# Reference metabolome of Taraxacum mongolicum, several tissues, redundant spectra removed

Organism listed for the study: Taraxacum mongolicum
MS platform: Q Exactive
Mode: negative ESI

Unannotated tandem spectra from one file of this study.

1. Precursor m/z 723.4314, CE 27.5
209.1176 100
277.2169 83
227.1285 11
59.0125 10
253.0925 9
278.2204 8
210.1209 6
83.0489 5
71.0124 3
235.0818 3
101.0231 3
163.1121 3
89.0232 2
165.1276 2

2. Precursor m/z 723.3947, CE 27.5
88.9867 100
60.9917 15
633.3997 4

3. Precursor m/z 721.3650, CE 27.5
689.3387 100
209.1178 45
225.1127 35
243.1237 25
207.1021 23
181.1226 21
99.0076 19
59.0125 15
690.3439 14
163.1120 12
96.9588 10
71.0125 9
199.1337 9
125.0960 9
479.2123 8
89.0229 6
101.0233 5
113.0232 4
97.0646 4
83.0489 4
721.3665 4
71.0489 4
97.0283 3
227.1286 3
57.0331 3
261.1127 3
121.0287 3
135.0443 3

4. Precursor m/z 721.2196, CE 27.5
287.1499 100
69.0333 40
59.0125 39
491.2134 25
227.1284 23
185.0083 18
99.0076 11
97.0282 10
96.9589 9
269.1394 8
288.1539 7
225.1492 5
209.1173 4
71.0126 3
492.2157 3
677.2283 3
141.0187 2
473.1611 2

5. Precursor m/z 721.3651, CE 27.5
397.1350 100
263.2015 72
59.0125 40
415.1461 33
71.0125 32
89.0232 32
101.0233 22
235.0817 15
113.0231 11
87.0076 10
125.0233 10
119.0338 9
161.0440 8
85.0282 7
179.0552 7
97.0283 6
398.1401 5
73.0281 5
143.0337 4
305.0869 4
209.1172 4
96.9587 4
264.2048 3
83.0126 3
72.9918 3
253.0912 3
323.0984 3
287.0771 3

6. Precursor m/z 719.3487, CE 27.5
687.3225 100
197.1176 89
209.1175 62
719.3491 22
96.9589 14
688.3275 14
179.1073 10
59.0125 9
69.0332 7
71.0124 6
83.0489 5
163.1123 5
253.0932 5
101.0230 4
241.1080 4
89.0233 4
198.1204 4
210.1198 3
161.0957 3
209.1377 3
151.1124 3
85.0280 3
113.0235 3
165.1279 2
227.1282 2
125.0960 2
191.0545 2
477.1928 2

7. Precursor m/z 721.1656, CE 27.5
96.9589 100
79.9561 3
287.1498 2
161.0235 2

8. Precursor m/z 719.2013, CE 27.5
377.0851 100
341.1072 29
59.0125 15
89.0229 14
71.0124 9
651.3964 9
169.0968 7
83.9408 7

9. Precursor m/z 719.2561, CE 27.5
161.0235 100
719.2549 47
133.0285 42
96.9589 22
113.0232 16
557.2231 14
135.0441 10
85.0282 9
202.0628 9
71.0125 8
179.0342 7
231.1020 7
59.0124 7
187.0757 6
112.9869 4
162.0267 3
348.0571 3
89.0231 3
95.0126 3
132.0204 2
249.1133 2
355.0479 2

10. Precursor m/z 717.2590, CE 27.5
141.0159 100
59.0125 49
343.1374 46
96.9589 28
71.0125 20
183.0268 17
345.1163 13
83.0096 13
327.1058 12
155.0316 11
283.1165 11
101.0233 10
73.0282 8
113.0232 8
153.0160 8
301.1277 8
87.0076 7
75.0074 6
89.0230 6
166.9950 6
99.0076 5
149.0081 4
223.0946 4
369.1163 4
58.0045 4
112.0154 3
85.0281 3
139.0733 3

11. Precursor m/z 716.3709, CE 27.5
61.9870 100

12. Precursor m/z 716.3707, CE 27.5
61.9870 100
